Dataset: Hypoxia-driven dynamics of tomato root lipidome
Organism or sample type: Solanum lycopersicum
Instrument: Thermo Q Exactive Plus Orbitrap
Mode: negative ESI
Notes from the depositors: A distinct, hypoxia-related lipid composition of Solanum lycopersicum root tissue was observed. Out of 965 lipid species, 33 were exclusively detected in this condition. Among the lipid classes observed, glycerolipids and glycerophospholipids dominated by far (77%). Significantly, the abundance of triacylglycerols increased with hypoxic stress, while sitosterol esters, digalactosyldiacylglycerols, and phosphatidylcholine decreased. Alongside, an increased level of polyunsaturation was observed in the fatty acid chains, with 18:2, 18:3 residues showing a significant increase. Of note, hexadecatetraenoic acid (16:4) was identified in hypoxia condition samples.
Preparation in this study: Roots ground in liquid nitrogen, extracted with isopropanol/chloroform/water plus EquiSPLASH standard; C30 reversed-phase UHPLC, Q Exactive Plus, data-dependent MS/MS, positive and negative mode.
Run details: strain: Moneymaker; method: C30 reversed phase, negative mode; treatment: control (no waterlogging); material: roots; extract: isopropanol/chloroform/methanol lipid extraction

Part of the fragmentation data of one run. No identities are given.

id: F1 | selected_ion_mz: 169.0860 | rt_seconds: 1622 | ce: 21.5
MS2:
125.096: 100.0
169.086: 38.8
71.049: 9.5
123.080: 6.3
125.060: 5.5
65.026: 4.4
//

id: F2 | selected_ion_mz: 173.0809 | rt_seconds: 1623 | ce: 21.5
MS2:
173.081: 100.0
129.878: 52.2
111.080: 51.9
70.890: 28.6
112.984: 16.7
61.987: 12.5
78.953: 8.5
128.880: 7.2
156.894: 6.4
155.887: 5.3
//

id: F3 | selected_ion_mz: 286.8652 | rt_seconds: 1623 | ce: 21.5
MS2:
254.875: 100.0
112.984: 17.6
160.887: 7.8
144.132: 6.1
88.010: 4.9
//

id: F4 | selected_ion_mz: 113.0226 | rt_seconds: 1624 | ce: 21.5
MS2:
68.994: 100.0
59.049: 1.7
//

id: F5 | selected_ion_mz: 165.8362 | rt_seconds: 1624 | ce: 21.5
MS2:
165.836: 100.0
70.001: 34.3
149.008: 8.0
69.997: 7.0
150.010: 3.7
97.917: 3.2
85.058: 3.1
63.085: 3.0
139.126: 2.7
//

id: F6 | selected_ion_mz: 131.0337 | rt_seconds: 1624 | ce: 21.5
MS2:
113.925: 100.0
87.044: 65.4
99.924: 42.5
84.891: 18.0
83.075: 17.8
//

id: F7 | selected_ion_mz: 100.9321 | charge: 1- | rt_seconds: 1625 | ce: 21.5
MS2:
100.932: 100.0
100.924: 37.8
99.924: 31.9
100.944: 26.5
101.023: 1.7
//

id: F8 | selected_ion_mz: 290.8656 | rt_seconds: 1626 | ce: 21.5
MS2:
258.875: 100.0
164.888: 9.0
112.984: 4.7
258.847: 2.4
290.867: 2.3
51.899: 1.5
//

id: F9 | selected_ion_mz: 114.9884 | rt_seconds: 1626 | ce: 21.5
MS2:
68.994: 100.0
99.924: 74.0
69.883: 53.4
69.879: 20.8
97.930: 13.9
114.988: 10.5
75.039: 4.9
//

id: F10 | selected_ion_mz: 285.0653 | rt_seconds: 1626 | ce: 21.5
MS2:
252.877: 100.0
112.984: 39.9
223.028: 13.4
158.889: 11.9
252.902: 6.9
239.059: 5.0
171.941: 3.8
115.083: 3.7
129.881: 3.7
53.047: 3.4
//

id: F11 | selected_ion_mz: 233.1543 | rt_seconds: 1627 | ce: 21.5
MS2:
233.154: 100.0
138.999: 7.1
188.942: 4.1
201.940: 4.1
200.939: 3.4
112.984: 2.9
//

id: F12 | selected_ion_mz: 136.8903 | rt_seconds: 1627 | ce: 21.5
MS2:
136.890: 100.0
93.033: 10.5
93.044: 6.3
//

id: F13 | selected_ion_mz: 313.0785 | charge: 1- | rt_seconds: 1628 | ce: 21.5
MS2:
91.021: 100.0
71.015: 41.5
75.007: 11.7
127.958: 7.0
203.815: 5.8
103.069: 5.8
//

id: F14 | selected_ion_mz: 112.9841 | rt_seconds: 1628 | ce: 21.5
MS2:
68.994: 100.0
112.984: 10.7
59.049: 2.1
//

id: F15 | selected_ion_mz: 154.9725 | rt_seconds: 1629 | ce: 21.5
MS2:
112.984: 100.0
60.986: 24.3
68.994: 18.6
69.883: 15.6
58.990: 12.5
154.973: 2.8
111.080: 1.8
91.861: 1.3
73.078: 1.2
87.035: 1.2
//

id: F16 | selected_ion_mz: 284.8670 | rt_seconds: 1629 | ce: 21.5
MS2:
252.877: 100.0
112.984: 31.1
158.890: 9.3
284.868: 5.5
223.028: 4.9
262.921: 3.4
50.983: 3.3
184.902: 3.3
68.994: 3.2
162.884: 3.2
281.156: 3.1
215.911: 3.0
72.989: 3.0
219.919: 2.9
242.265: 2.8
50.910: 2.8
//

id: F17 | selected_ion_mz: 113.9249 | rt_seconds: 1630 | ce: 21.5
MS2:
68.994: 100.0
69.998: 84.0
113.925: 23.8
59.049: 3.0
//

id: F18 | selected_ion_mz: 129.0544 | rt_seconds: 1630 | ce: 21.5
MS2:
85.028: 100.0
61.987: 56.2
101.023: 36.3
//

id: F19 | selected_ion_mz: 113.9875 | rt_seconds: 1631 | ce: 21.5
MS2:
68.994: 100.0
69.998: 93.5
113.988: 22.2
70.098: 16.9
59.049: 4.5
57.033: 4.0
97.929: 2.7
//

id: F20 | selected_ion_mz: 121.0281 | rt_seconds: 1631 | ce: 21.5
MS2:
121.028: 100.0
70.430: 16.8
70.425: 10.2
74.130: 3.3
85.260: 2.9
//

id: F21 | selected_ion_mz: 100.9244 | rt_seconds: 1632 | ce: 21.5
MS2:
100.932: 100.0
100.925: 47.1
100.945: 40.4
99.924: 34.2
101.023: 2.3
//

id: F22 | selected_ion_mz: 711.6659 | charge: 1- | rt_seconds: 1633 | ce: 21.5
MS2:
711.666: 100.0
79.076: 5.8
578.404: 2.4
588.748: 2.1
706.726: 2.1
583.068: 2.0
336.367: 2.0
51.908: 1.7
//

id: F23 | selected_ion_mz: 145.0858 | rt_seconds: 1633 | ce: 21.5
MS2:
115.919: 100.0
100.932: 35.5
116.919: 9.4
83.049: 9.2
101.059: 7.6
145.086: 4.9
99.080: 4.4
101.932: 2.9
116.927: 2.9
99.924: 2.3
92.943: 1.7
//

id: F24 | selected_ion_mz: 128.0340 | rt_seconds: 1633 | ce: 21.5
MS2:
128.034: 100.0
71.227: 74.1
71.230: 48.3
71.222: 26.6
71.219: 18.7
91.476: 16.9
//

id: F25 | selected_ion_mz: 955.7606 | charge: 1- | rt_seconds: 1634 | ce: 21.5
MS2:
70.294: 100.0
70.289: 31.9
353.342: 20.1
880.298: 14.8
402.336: 12.6
97.355: 11.5
96.692: 11.3
//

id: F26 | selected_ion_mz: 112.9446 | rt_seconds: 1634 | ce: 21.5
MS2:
68.994: 100.0
59.049: 1.4
//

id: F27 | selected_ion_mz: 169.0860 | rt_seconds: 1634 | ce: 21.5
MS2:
125.096: 100.0
169.086: 29.2
71.049: 8.5
125.059: 6.9
134.865: 5.0
121.065: 4.1
//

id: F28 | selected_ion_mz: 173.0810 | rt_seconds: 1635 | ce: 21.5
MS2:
173.081: 100.0
111.080: 44.8
129.878: 20.2
70.889: 15.5
70.893: 11.3
112.984: 8.6
59.012: 6.9
100.924: 5.5
61.987: 5.3
89.983: 4.7
//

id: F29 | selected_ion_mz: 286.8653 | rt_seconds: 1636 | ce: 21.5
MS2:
254.875: 100.0
70.201: 24.8
70.205: 21.1
112.984: 13.4
160.888: 9.8
51.208: 5.5
191.262: 5.3
97.266: 5.2
171.514: 4.9
61.796: 4.5
61.208: 4.4
91.706: 4.3
//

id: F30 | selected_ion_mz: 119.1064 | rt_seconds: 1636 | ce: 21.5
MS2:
70.957: 100.0
100.924: 49.3
70.961: 34.5
101.923: 29.1
61.987: 19.6
//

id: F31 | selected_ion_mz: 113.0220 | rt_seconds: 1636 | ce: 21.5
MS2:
68.994: 100.0
59.049: 1.5
//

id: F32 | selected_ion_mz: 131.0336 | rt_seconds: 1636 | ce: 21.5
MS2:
87.044: 100.0
113.925: 80.5
131.034: 42.2
85.064: 29.3
99.924: 26.8
105.931: 20.8
//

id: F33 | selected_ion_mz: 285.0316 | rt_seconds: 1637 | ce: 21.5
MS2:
252.877: 100.0
112.984: 33.9
158.889: 10.2
223.028: 4.9
82.869: 3.0
59.012: 2.8
140.985: 2.8
//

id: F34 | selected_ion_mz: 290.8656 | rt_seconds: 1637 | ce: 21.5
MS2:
258.875: 100.0
164.888: 10.7
112.984: 4.7
290.865: 3.1
258.848: 2.3
118.841: 1.4
//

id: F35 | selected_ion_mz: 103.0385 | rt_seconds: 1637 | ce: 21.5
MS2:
57.033: 100.0
103.039: 33.3
59.049: 22.3
61.987: 18.9
70.078: 8.8
//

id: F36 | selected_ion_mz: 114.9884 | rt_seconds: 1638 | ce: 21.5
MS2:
68.994: 100.0
99.924: 59.8
97.930: 12.4
114.988: 6.0
//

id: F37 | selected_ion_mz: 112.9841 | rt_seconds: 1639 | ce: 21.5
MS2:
68.994: 100.0
112.984: 10.0
59.049: 1.8
//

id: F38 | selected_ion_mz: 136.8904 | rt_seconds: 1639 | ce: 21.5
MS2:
136.890: 100.0
93.033: 14.1
93.044: 7.7
117.942: 3.0
53.008: 2.7
//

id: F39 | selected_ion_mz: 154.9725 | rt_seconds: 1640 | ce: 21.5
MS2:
112.984: 100.0
60.986: 24.4
68.994: 16.2
58.990: 9.6
71.048: 5.9
154.972: 2.8
111.080: 2.6
101.037: 1.4
113.023: 1.0
//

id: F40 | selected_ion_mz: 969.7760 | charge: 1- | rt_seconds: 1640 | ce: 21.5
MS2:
69.884: 100.0
367.359: 12.0
524.489: 9.6
405.361: 8.7
145.086: 7.8
121.158: 6.8
//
